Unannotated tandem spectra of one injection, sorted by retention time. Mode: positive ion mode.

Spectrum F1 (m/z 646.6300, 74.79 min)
646.6279 100
645.6159 38
646.4014 1
646.3520 1
646.8980 1
646.2537 1
646.3016 1
646.9476 1
646.8488 1
645.4856 1
646.9985 1
646.2020 1
646.1534 1

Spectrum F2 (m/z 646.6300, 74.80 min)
629.6863 100
628.6611 83
590.7363 20
604.8046 14

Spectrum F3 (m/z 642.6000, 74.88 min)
642.5966 100
95.0857 1
97.1014 1
169.1007 1
109.1012 1
183.1163 1
123.1167 1

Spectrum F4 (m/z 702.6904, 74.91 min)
702.6895 100
701.6779 44
702.9344 1
702.9873 1
702.8839 1
702.4269 1
703.0447 1
702.3726 1
702.4769 1

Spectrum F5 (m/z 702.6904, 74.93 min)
685.7955 100
684.8898 36
684.0733 15

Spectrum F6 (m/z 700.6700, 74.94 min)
700.6741 100
699.6611 40
700.9329 1
700.3747 1
701.0438 1
700.4459 1

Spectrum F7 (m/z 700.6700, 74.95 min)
683.7843 100
682.8246 37
537.6052 10
681.8558 8
664.6850 6
665.7720 5
441.4933 5
658.7758 4

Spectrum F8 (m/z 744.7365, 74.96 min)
744.7358 100
743.7249 46
745.0702 1
745.0071 1
744.4531 1
744.3953 1
744.5142 1
744.9482 1
745.1307 1
744.3351 1
745.1933 1

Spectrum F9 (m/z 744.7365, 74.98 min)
727.8672 100
726.9155 72
708.9159 8

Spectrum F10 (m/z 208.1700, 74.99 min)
191.1848 100
190.2141 70
166.1646 47
180.1085 47
167.1395 38
116.0029 19
149.0385 17
122.1526 15
162.0396 14
138.1369 14

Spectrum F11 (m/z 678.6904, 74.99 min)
678.6876 100
677.6767 57
678.9224 1
678.9760 1
677.4338 1
678.8747 1
678.3900 1
678.4397 1
679.0259 1
679.0844 1
677.3746 1

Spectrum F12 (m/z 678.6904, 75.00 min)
661.7055 100
660.7432 49

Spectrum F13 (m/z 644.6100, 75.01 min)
644.6132 100
169.1010 1
183.1167 1
97.1011 1

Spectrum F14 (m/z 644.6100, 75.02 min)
627.6432 100
626.6406 75
588.7636 16
574.7402 14
602.7079 14
532.6087 14
546.6568 14
518.5890 13
490.5880 12
534.7631 11
608.8842 10
586.6013 10
548.7454 10
584.6949 10

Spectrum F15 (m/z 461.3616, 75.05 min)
289.1741 100
303.1288 84
141.1231 75
155.1130 54
443.3719 47
307.2087 36
99.1088 35
321.3105 29
444.3518 12
149.0097 8
401.2831 6
113.1089 6
405.4125 6
387.2683 5

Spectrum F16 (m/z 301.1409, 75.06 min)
283.2459 100
284.2751 34
255.2488 30
241.2255 21
245.2927 12
265.1803 11
186.9973 9
292.2817 9
259.2269 9
197.2228 8
133.0639 8
223.1168 6
243.2735 6
191.1536 6

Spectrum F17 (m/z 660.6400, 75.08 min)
660.6427 100
659.6313 41
660.8720 1
660.9225 1
660.4092 1
660.9730 1
660.8176 1
659.4952 1
661.0252 1
660.3073 1
660.3578 1
661.0765 1

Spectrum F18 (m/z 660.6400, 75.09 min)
643.7074 100
642.7307 87
604.8358 18
600.6246 16
548.7595 16
618.8907 13

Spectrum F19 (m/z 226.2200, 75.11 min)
166.2006 100
208.2223 98
209.2143 26
138.1750 24
184.2037 22
167.1580 15
169.1436 15
168.1252 14
94.1160 14
153.0888 13
154.1778 9
193.2404 7
185.1067 4

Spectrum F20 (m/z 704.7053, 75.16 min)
704.7056 100
703.6938 50
704.9653 1
705.0214 1
704.9097 1
704.4567 1
704.3420 1
705.1345 1
705.0812 1
705.1914 1
703.4409 1
703.3851 1
703.3261 1
704.4031 1

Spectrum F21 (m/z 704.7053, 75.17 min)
687.8410 100
686.8498 41

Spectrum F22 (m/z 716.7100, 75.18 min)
716.7048 100
715.6934 45
716.4465 1
716.3891 1
716.3314 1
716.9683 1
716.2164 1
716.2724 1
716.9148 1
717.0277 1
717.0834 1

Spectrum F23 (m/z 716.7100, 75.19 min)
699.8694 100
698.9349 31
697.9720 9
579.7375 5

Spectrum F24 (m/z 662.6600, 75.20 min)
662.6583 100
661.6462 46
661.5244 1
662.4738 1
662.3784 1
662.8543 1
662.9956 1
661.4094 1
662.9261 1

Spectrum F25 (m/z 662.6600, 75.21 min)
645.6885 100
644.7118 95
607.5995 18
606.6683 16
602.6835 13
620.7523 11

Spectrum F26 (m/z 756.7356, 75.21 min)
756.7358 100
95.0856 1
109.1016 1
97.1011 1

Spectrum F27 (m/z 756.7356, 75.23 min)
739.8611 100
738.8608 52
483.4876 13
720.9022 8
721.7736 8
551.7050 6

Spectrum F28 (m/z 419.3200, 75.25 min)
275.1558 100
127.1484 55
401.3701 50
293.2010 33
149.1516 23
402.3452 20
363.3133 11
261.1444 10
359.4101 10
360.9930 9
289.3170 9
279.2925 8
345.3214 5
373.4005 5

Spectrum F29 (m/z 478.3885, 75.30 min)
460.4115 100
461.3229 84
418.4731 23
459.6864 22
443.3772 21
419.3868 12
420.3274 11
442.1968 9
391.3683 8
436.4521 7
470.1831 6
360.3694 6
169.1417 5
437.3634 5

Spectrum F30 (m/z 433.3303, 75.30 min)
98.9843 100
149.0233 17
210.9500 15
208.9527 13
433.3306 9

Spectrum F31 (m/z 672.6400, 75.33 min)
672.6429 100
97.1013 1
169.1010 1
197.1321 1

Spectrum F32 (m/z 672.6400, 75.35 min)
655.7041 100
654.6763 53
630.8321 11
509.6779 9
602.7538 8
637.6910 8
399.4597 8

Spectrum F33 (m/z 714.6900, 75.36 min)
714.6893 100
713.6775 42
715.0002 1
714.3715 1
714.9419 1
715.0578 1
714.4212 1
714.8866 1
714.4680 1
714.2665 1
715.1161 1
715.1727 1

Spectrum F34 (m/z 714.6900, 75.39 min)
697.8258 100
696.9189 37
551.6047 15
696.0143 11
441.4793 7
577.7436 5
573.6942 4
630.7908 4

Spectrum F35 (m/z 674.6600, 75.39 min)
674.6591 100
183.1169 1
169.1010 1

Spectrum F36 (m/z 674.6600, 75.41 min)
657.7968 100
656.7469 63
632.8054 11
576.7335 11
638.7093 10
618.7946 10
590.7855 9
534.6815 9

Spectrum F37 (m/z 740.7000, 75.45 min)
740.7054 100
739.6982 39
741.0298 1
740.4433 1
740.9677 1
741.0880 1
740.3272 1
741.1503 1
740.2042 1

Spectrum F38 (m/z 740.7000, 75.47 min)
723.8221 100
722.8489 51
467.4958 14
523.6063 8
698.6885 4

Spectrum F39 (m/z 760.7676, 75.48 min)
760.7672 100
184.0733 1

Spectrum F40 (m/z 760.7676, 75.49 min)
743.8782 100
742.8176 69
505.2442 17
281.0251 15
431.1600 9

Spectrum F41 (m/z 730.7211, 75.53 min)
730.7204 100
729.7090 47
731.0422 1
730.9800 1
730.9235 1
730.5015 1
731.0977 1
730.4414 1
731.1595 1
731.2204 1
730.3861 1

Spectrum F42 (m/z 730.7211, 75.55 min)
713.8562 100
713.0165 40
711.8768 9
593.6953 5
607.7836 5

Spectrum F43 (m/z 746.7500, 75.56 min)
746.7518 100
745.7407 51
746.4833 1
746.3020 1
746.3614 1
746.4271 1
746.2377 1
747.0692 1
746.1152 1
747.1313 1
746.0543 1
746.1771 1
747.0137 1

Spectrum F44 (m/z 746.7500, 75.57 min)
729.8237 100
728.8044 64

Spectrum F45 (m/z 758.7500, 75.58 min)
758.7515 100
184.0728 1

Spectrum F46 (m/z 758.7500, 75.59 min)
741.8499 100
740.7622 46
503.1985 38
281.0783 33
429.1687 16
504.3078 11
282.1748 9
355.1455 7

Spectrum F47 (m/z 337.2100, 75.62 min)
319.2747 100
277.2260 49
320.1700 25
295.3069 19
249.2318 10
301.2547 10
281.2115 8
237.2707 8
291.2708 7
221.1895 7
263.2866 6
279.2132 6
169.1370 5
179.1707 5

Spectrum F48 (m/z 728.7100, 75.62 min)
728.7059 100
97.1013 1
111.1169 1
95.0858 1

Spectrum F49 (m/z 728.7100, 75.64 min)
711.8594 100
711.0043 43
710.0513 14
565.7489 7
693.8090 6
390.3734 6
455.5105 6
605.8176 5

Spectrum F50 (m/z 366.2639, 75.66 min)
348.2076 100
330.2090 80
106.9160 66
293.3009 64
254.9811 58
126.9386 57
249.9009 54

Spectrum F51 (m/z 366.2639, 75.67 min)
348.3139 100
349.3292 86
308.9694 66
306.2718 30
307.2962 22
340.2537 22
324.3788 15
279.2840 15
331.2391 14
321.1967 11
309.8912 10
322.3533 10
338.3103 9
291.1225 7

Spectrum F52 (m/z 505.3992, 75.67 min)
109.1017 100
95.0855 75
123.1165 74
242.0068 43
493.1276 38
431.3864 35
95.9631 35
233.2255 35
106.9214 29

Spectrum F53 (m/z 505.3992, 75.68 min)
487.5101 100
488.4151 16
447.3700 14
497.3244 12
469.6753 10
449.4850 10
445.5034 10
463.4265 7
417.3537 6
405.3248 4
470.5491 4
379.4491 4

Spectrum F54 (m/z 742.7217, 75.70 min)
742.7205 100
741.7091 41
742.9835 1
743.0450 1
742.4034 1
742.3427 1
743.1671 1
742.2181 1
743.1057 1
742.2826 1
742.9266 1
742.4810 1
742.0966 1
741.9065 1

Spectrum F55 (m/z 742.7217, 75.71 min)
725.7932 100
724.8495 52
469.4707 7

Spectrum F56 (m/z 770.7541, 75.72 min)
770.7531 100
109.1012 1

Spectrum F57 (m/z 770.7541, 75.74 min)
753.8298 100
752.7982 43
714.6768 6
711.1831 6
735.8108 5

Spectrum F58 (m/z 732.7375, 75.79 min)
732.7364 100
184.0732 1

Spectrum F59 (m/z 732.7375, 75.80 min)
715.8387 100
714.9537 32
714.0636 9
672.7688 7
696.5333 6

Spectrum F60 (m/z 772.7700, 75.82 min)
772.7679 100
771.7567 50
772.5546 1
772.4803 1
772.3533 1
772.4150 1
772.1587 1
772.2855 1
773.1223 1
772.2194 1
772.0283 1
772.0899 1
773.0729 1
773.0080 1

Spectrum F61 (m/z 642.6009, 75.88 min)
642.5963 100
95.0856 2
109.1011 1
169.1006 1
97.1010 1
111.1171 1
183.1166 1
195.1163 1
155.0859 1
170.1039 1
123.1164 1
223.1466 1
135.1169 1
119.0849 1

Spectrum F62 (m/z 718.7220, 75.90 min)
718.7202 100
717.7098 54
718.3586 1
719.0316 1
718.4604 1
717.3470 1
718.9777 1
717.4606 1
718.9163 1
718.2468 1
719.1491 1
719.0912 1

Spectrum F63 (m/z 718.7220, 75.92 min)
701.8323 100
700.7385 49
577.6958 6

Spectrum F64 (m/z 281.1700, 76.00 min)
207.1171 100
263.2453 49
206.1121 40
205.0993 20
221.2244 13
264.2647 11
151.0428 11
245.2323 10
235.1877 8
239.2063 7
150.1407 6
149.0906 6
123.0019 5
223.2351 5

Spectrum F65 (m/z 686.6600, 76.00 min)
686.6588 100
361.0258 1
359.0287 1
169.1009 1
357.0669 1
343.0164 1
109.1010 1
183.1162 1
97.1016 1
111.1170 1
221.0836 1
95.0857 1
341.0160 1
225.0419 1

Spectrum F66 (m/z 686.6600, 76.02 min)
669.8549 100
431.1946 96
668.8099 64
429.1908 42
430.2083 33
523.5802 29
432.2013 16
357.2009 13
355.2094 13
343.0945 12
413.3985 12
668.2001 12
441.5040 11
630.8088 10

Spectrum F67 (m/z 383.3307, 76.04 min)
365.3530 100
327.1701 35
366.3149 27
323.3290 26
247.2650 22
347.3344 12
337.2792 10
325.2976 9
253.2645 8
309.2658 8
163.1534 8
328.2074 8
193.1137 6
355.4128 6

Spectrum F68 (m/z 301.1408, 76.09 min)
283.2969 100
255.2763 31
284.3031 24
259.1592 16
245.2169 14
187.1445 10
171.0260 9
243.0708 9
217.2144 8
231.2643 8
266.2544 6
161.1436 5
273.2964 5
242.2188 5

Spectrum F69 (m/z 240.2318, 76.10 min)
180.2107 100
222.2426 68
223.1985 35
181.1037 19
141.1727 17
198.2443 15
182.1967 15
183.1990 10
166.1631 7
212.2648 5
204.1448 5
207.2444 4

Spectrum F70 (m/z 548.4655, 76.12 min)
530.5679 100
531.5397 95
488.5751 16
513.5101 13
512.6751 12
475.5473 10
489.5098 10
436.5053 10
490.4825 10
540.2279 9
305.3044 9
306.3318 9
529.6839 8
461.3426 8

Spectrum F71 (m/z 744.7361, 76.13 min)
744.7359 100
743.7249 45
745.0082 1
745.1285 1
744.4539 1
744.5150 1
744.3962 1
745.0713 1
744.9485 1
743.9916 1
744.2816 1

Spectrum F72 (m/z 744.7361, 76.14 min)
727.8340 100
726.8560 49

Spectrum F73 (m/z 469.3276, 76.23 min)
451.4485 100
409.2555 44
452.3852 38
329.2428 22
410.2712 13
433.4720 13
411.3211 11
213.2276 11
427.3670 10
382.3123 9
423.4456 7
383.3600 7
239.3028 6
381.3292 5

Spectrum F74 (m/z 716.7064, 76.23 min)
716.7052 100
109.1012 1
97.1013 1

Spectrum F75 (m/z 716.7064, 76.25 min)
699.8060 100
699.0199 62
681.7666 12
698.1611 11
680.7384 8
660.7906 8
657.6801 7
579.6776 6
656.8818 6

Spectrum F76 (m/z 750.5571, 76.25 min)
109.1013 100
123.1164 91
95.0855 88
97.1013 84
111.1173 81

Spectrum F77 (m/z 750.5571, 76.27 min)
732.7369 100
733.8187 87
690.4659 17
715.6932 13
652.8574 12

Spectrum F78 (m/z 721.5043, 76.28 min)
109.1012 100
97.1012 92
111.1167 73
95.0856 66
123.1169 51
137.1322 47

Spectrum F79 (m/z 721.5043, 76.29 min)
703.8387 100
704.8606 41
702.9182 40
637.8365 24
595.6860 23
665.8062 17
679.9025 16
661.7460 15
567.6677 13
663.6975 12
623.7169 11
625.8234 10
457.5369 10
651.7842 10

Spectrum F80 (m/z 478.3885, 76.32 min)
419.8524 100
167.9934 49
102.1279 32
360.8381 30
322.9148 27
304.9041 17
123.0799 12
298.8694 12
254.7341 11
460.2353 11
237.2781 10
201.8988 10
205.0469 10
460.7722 10

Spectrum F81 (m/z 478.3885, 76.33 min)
460.3881 100
461.4685 72
443.3411 17
418.2571 15
419.2672 15
391.3835 12
420.2475 11
442.5296 9
462.3715 7
433.3497 7
437.4607 5
366.3539 5
348.3351 5
399.4763 5

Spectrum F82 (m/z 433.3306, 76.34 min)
98.9842 100
149.0231 19
210.9496 18
208.9523 17
433.3341 11

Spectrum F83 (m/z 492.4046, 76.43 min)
474.4546 100
475.4533 77
447.4749 29
432.4117 21
456.4075 18
434.3489 17
433.2664 12
457.3279 11
484.1200 11
405.3912 9
392.8408 8
436.4525 8
476.3276 8
435.3456 7

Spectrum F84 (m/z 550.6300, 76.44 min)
550.6277 100
550.5359 18
549.5229 6
550.4255 1
550.8087 1
550.7809 1
550.3664 1
550.8829 1

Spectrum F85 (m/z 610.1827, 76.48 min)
355.1022 100
593.5069 12
592.6407 10
591.7548 9
371.1608 7
577.2755 5
221.1942 5
281.0927 4

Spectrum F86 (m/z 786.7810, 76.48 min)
786.7834 100
184.0730 2

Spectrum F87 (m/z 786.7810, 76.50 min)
769.8959 100
768.8745 44
726.9424 10
751.4707 7

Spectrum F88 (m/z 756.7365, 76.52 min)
756.7357 100
755.7237 41
757.1411 1
757.0142 1
756.4471 1
756.9529 1
756.5103 1
757.0740 1
756.3254 1
757.1994 1
756.2567 1

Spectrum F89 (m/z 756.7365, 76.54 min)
739.7767 100
738.7772 49
483.5728 16
721.8911 13
697.7863 7
658.7781 6
698.8744 6

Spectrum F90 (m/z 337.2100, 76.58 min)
319.2939 100
277.2316 41
320.3383 21
295.3392 21
279.2479 11
237.2391 10
249.2036 8
293.2696 7
276.3451 7
225.1560 6
169.1963 6
278.1903 5
292.2998 5
275.3138 5

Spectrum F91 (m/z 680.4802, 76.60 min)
662.7252 100
663.7221 79
624.5746 29
620.5339 15
568.6863 13
661.9571 10
645.6821 10
610.8464 8
526.7962 8
623.6980 7
553.7338 7
644.6490 7
671.9088 7
608.5184 7

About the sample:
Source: Mus musculus; MERS coronavirus
Acquired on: LTQ Orbitrap Velos
Sample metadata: dose: 5x10^4 pfu; method: lipidomics LC-MS/MS positive mode, LTQ Orbitrap Velos, HSS T3; material: lung; time: day 7; strain: C57BL/6J-hDPP4; treatment: icMERS-CoV MA1 infection, 5x10^4 pfu
Title: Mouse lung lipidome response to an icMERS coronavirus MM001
